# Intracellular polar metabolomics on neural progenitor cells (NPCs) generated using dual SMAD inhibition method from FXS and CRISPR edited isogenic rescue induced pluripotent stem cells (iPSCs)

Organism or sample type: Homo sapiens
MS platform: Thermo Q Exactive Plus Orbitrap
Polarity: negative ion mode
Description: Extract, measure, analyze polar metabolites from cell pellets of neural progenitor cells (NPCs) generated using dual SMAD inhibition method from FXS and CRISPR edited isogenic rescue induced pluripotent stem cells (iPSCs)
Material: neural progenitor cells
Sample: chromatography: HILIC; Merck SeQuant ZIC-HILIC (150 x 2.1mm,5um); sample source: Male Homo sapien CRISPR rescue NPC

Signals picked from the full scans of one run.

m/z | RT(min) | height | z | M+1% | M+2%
199.073 | 8.82 | 7.8e4 | - | - | -
191.093 | 8.82 | 7.4e4 | - | - | -
234.099 | 8.82 | 6.4e4 | - | - | -
243.075 | 8.82 | 6.3e4 | - | - | -
290.034 | 8.83 | 3.9e5 | 1 | 19 | 4
228.064 | 8.83 | 1.4e5 | - | - | -
152.011 | 8.85 | 3.3e5 | - | - | -
160.061 | 8.85 | 2.5e5 | - | - | -
133.026 | 8.87 | 1.8e5 | - | - | -
74.992 | 8.87 | 1.4e5 | - | - | -
163.049 | 8.87 | 1.0e5 | - | - | -
186.040 | 8.90 | 2.7e5 | - | - | -
287.050 | 8.90 | 2.3e5 | 1 | 8 | -
194.012 | 8.90 | 2.0e5 | - | - | -
300.049 | 8.90 | 1.5e5 | - | - | -
154.011 | 8.90 | 1.5e5 | - | - | -
138.055 | 8.90 | 9.9e4 | - | - | -
205.960 | 8.90 | 8.4e4 | - | - | -
337.078 | 8.90 | 6.7e4 | - | - | -
177.040 | 8.92 | 1.6e5 | - | - | -
97.028 | 8.94 | 4.9e5 | - | - | -
148.014 | 8.94 | 1.2e5 | - | - | -
305.996 | 8.94 | 1.0e5 | - | - | -
132.077 | 8.94 | 1.0e5 | - | - | -
157.086 | 8.94 | 1.0e5 | - | - | -
132.045 | 8.94 | 8.7e4 | - | - | -
158.126 | 8.94 | 6.3e4 | - | - | -
334.126 | 8.95 | 1.3e5 | 1 | 23 | -
132.035 | 8.97 | 2.2e5 | - | - | -
180.033 | 8.97 | 1.2e5 | - | - | -
161.008 | 8.97 | 8.5e4 | - | - | -
377.086 | 8.97 | 7.9e4 | - | - | -
192.087 | 8.99 | 5.8e5 | - | - | -
383.973 | 8.99 | 1.5e5 | 1 | 12 | 8
304.061 | 8.99 | 8.2e4 | - | - | -
93.008 | 9.01 | 5.0e5 | - | - | -
108.019 | 9.01 | 4.4e5 | - | - | -
107.024 | 9.01 | 3.8e5 | - | - | -
189.077 | 9.01 | 3.8e5 | - | - | -
172.062 | 9.01 | 3.5e5 | - | - | -
162.066 | 9.01 | 3.2e5 | - | - | -
146.035 | 9.01 | 2.9e5 | - | - | -
187.062 | 9.01 | 2.8e5 | - | - | -
160.051 | 9.01 | 2.7e5 | - | - | -
177.077 | 9.01 | 2.7e5 | - | - | -
190.073 | 9.01 | 2.6e5 | - | - | -
133.040 | 9.01 | 2.5e5 | - | - | -
135.055 | 9.01 | 1.9e5 | - | - | -
120.019 | 9.01 | 1.8e5 | - | - | -
171.005 | 9.01 | 1.8e5 | - | - | -
152.045 | 9.01 | 1.7e5 | - | - | -
166.061 | 9.01 | 1.7e5 | - | - | -
108.055 | 9.01 | 1.6e5 | - | - | -
133.059 | 9.01 | 1.4e5 | - | - | -
97.039 | 9.01 | 1.4e5 | - | - | -
138.030 | 9.01 | 1.3e5 | - | - | -
118.050 | 9.01 | 1.3e5 | - | - | -
288.909 | 9.01 | 1.2e5 | - | - | -
96.055 | 9.01 | 1.2e5 | - | - | -
164.082 | 9.01 | 1.2e5 | - | - | -
140.071 | 9.01 | 1.2e5 | - | - | -
154.061 | 9.01 | 1.1e5 | - | - | -
158.071 | 9.01 | 1.1e5 | - | - | -
158.035 | 9.01 | 1.0e5 | - | - | -
162.077 | 9.01 | 1.0e5 | - | - | -
226.996 | 9.01 | 9.3e4 | - | - | -
172.051 | 9.01 | 8.3e4 | - | - | -
141.066 | 9.01 | 8.2e4 | - | - | -
218.067 | 9.01 | 7.0e4 | - | - | -
154.086 | 9.01 | 6.9e4 | - | - | -
215.056 | 9.01 | 6.2e4 | - | - | -
80.964 | 9.04 | 5.7e5 | - | - | -
210.931 | 9.04 | 5.1e5 | - | - | -
186.078 | 9.04 | 5.0e5 | - | - | -
175.062 | 9.04 | 5.0e5 | - | - | -
426.023 | 9.04 | 4.3e5 | 1 | 14 | -
214.073 | 9.04 | 2.8e5 | - | - | -
213.089 | 9.04 | 2.5e5 | - | - | -
157.013 | 9.04 | 2.4e5 | - | - | -
184.062 | 9.04 | 2.4e5 | - | - | -
308.099 | 9.04 | 2.3e5 | - | - | -
158.046 | 9.04 | 2.1e5 | - | - | -
74.992 | 9.04 | 2.0e5 | - | - | -
201.077 | 9.04 | 2.0e5 | - | - | -
164.046 | 9.04 | 1.9e5 | - | - | -
174.066 | 9.04 | 1.9e5 | - | - | -
196.062 | 9.04 | 1.8e5 | - | - | -
183.067 | 9.04 | 1.8e5 | - | - | -
188.056 | 9.04 | 1.7e5 | - | - | -
200.093 | 9.04 | 1.6e5 | - | - | -
113.034 | 9.04 | 1.5e5 | - | - | -
161.082 | 9.04 | 1.5e5 | - | - | -
190.017 | 9.04 | 1.4e5 | - | - | -
135.066 | 9.04 | 1.4e5 | - | - | -
132.019 | 9.04 | 1.4e5 | - | - | -
273.038 | 9.04 | 1.2e5 | - | - | -
203.056 | 9.04 | 1.1e5 | - | - | -
165.077 | 9.04 | 1.1e5 | - | - | -
103.998 | 9.04 | 1.1e5 | - | - | -
212.056 | 9.04 | 1.0e5 | - | - | -
217.072 | 9.04 | 1.0e5 | - | - | -
170.045 | 9.04 | 1.0e5 | - | - | -
185.046 | 9.04 | 9.8e4 | - | - | -
146.024 | 9.04 | 9.3e4 | - | - | -
242.104 | 9.04 | 9.0e4 | - | - | -
178.072 | 9.04 | 8.7e4 | - | - | -
250.948 | 9.04 | 8.5e4 | - | - | -
247.094 | 9.04 | 8.1e4 | - | - | -
149.071 | 9.04 | 7.9e4 | - | - | -
143.070 | 9.04 | 7.8e4 | - | - | -
137.071 | 9.04 | 7.5e4 | - | - | -
411.090 | 9.04 | 7.1e4 | - | - | -
167.057 | 9.04 | 7.0e4 | - | - | -
229.072 | 9.04 | 6.7e4 | - | - | -
429.058 | 9.04 | 3.2e5 | 1 | 11 | -
194.905 | 9.06 | 2.6e5 | - | - | -
259.022 | 9.06 | 2.2e5 | - | - | -
110.974 | 9.06 | 1.5e5 | - | - | -
100.984 | 9.06 | 1.0e5 | - | - | -
139.039 | 9.06 | 8.7e4 | - | - | -
150.055 | 9.06 | 8.5e4 | - | - | -
179.034 | 9.06 | 8.4e4 | - | - | -
156.066 | 9.06 | 7.9e4 | - | - | -
74.023 | 9.09 | 5.1e5 | - | - | -
210.028 | 9.09 | 3.6e5 | - | - | -
116.927 | 9.09 | 1.9e5 | - | - | -
134.071 | 9.09 | 1.6e5 | - | - | -
243.099 | 9.09 | 1.6e5 | 1 | 8 | -
211.073 | 9.09 | 1.5e5 | - | - | -
428.027 | 9.09 | 1.5e5 | 1 | 11 | -
191.056 | 9.09 | 1.4e5 | - | - | -
260.023 | 9.09 | 1.1e5 | - | - | -
227.104 | 9.09 | 8.6e4 | - | - | -
232.084 | 9.09 | 7.9e4 | - | - | -
79.956 | 9.09 | 7.5e4 | - | - | -
155.045 | 9.09 | 7.0e4 | - | - | -
269.116 | 9.09 | 6.5e4 | - | - | -
251.004 | 9.09 | 2.0e5 | - | - | -
487.100 | 9.09 | 1.9e5 | - | - | -
280.104 | 9.09 | 1.5e5 | 1 | 11 | -
302.534 | 9.11 | 6.3e5 | 2 | 22 | -
148.032 | 9.11 | 6.1e5 | 1 | 15 | -
103.039 | 9.11 | 3.3e5 | - | - | -
203.067 | 9.11 | 2.0e5 | - | - | -
209.934 | 9.11 | 1.1e5 | - | - | -
328.981 | 9.11 | 1.1e5 | - | - | -
96.044 | 9.11 | 8.3e4 | - | - | -
181.050 | 9.11 | 7.9e4 | - | - | -
342.956 | 9.11 | 6.4e4 | - | - | -
122.975 | 9.13 | 3.9e5 | - | - | -
135.029 | 9.13 | 3.5e5 | - | - | -
174.946 | 9.13 | 2.8e5 | - | - | -
106.980 | 9.13 | 2.7e5 | - | - | -
228.957 | 9.13 | 1.8e5 | - | - | -
323.029 | 9.13 | 1.3e5 | 1 | 12 | -
135.011 | 9.13 | 1.1e5 | - | - | -
336.899 | 9.13 | 9.1e4 | - | - | -
248.080 | 9.13 | 8.2e4 | - | - | -
420.934 | 9.13 | 7.7e4 | - | - | -
238.108 | 9.13 | 7.3e4 | - | - | -
372.971 | 9.13 | 7.3e4 | 1 | 14 | -
324.946 | 9.14 | 5.9e5 | - | - | -
628.057 | 9.14 | 3.7e5 | 1 | 16 | 5
390.982 | 9.16 | 1.0e5 | 1 | 14 | -
136.990 | 9.16 | 8.4e4 | - | - | -
170.081 | 9.16 | 7.0e4 | - | - | -
384.912 | 9.16 | 6.3e4 | - | - | -
484.880 | 9.18 | 2.1e5 | 1 | 31 | 19
126.055 | 9.18 | 1.6e5 | - | - | -
258.038 | 9.18 | 1.5e5 | - | - | -
402.923 | 9.18 | 1.4e5 | 1 | 17 | -
153.055 | 9.18 | 7.2e4 | - | - | -
152.071 | 9.18 | 6.5e4 | - | - | -
165.039 | 9.21 | 4.0e5 | - | - | -
284.974 | 9.21 | 1.0e5 | - | - | -
140.045 | 9.21 | 7.8e4 | - | - | -
78.973 | 9.21 | 6.4e4 | - | - | -
388.892 | 9.21 | 8.3e4 | - | - | -
155.946 | 9.23 | 2.6e5 | - | - | -
135.019 | 9.23 | 7.9e4 | - | - | -
294.888 | 9.23 | 6.8e4 | - | - | -
213.077 | 9.23 | 6.5e4 | - | - | -
286.912 | 9.23 | 2.7e5 | - | - | -
174.954 | 9.25 | 4.5e5 | - | - | -
292.892 | 9.25 | 4.2e5 | - | - | -
310.902 | 9.25 | 3.5e5 | - | - | -
156.943 | 9.25 | 1.9e5 | - | - | -
234.921 | 9.25 | 1.3e5 | - | - | -
154.050 | 9.25 | 1.1e5 | - | - | -
114.026 | 9.25 | 1.1e5 | - | - | -
293.891 | 9.25 | 1.0e5 | - | - | -
91.039 | 9.25 | 9.4e4 | - | - | -
442.963 | 9.26 | 1.7e5 | - | - | -
520.940 | 9.26 | 9.0e4 | - | - | -
192.022 | 9.28 | 2.3e5 | - | - | -
194.939 | 9.28 | 1.7e5 | - | - | -
233.924 | 9.28 | 1.7e5 | - | - | -
370.869 | 9.28 | 1.1e5 | - | - | -
157.030 | 9.28 | 7.2e4 | - | - | -
474.934 | 9.30 | 1.0e5 | - | - | -
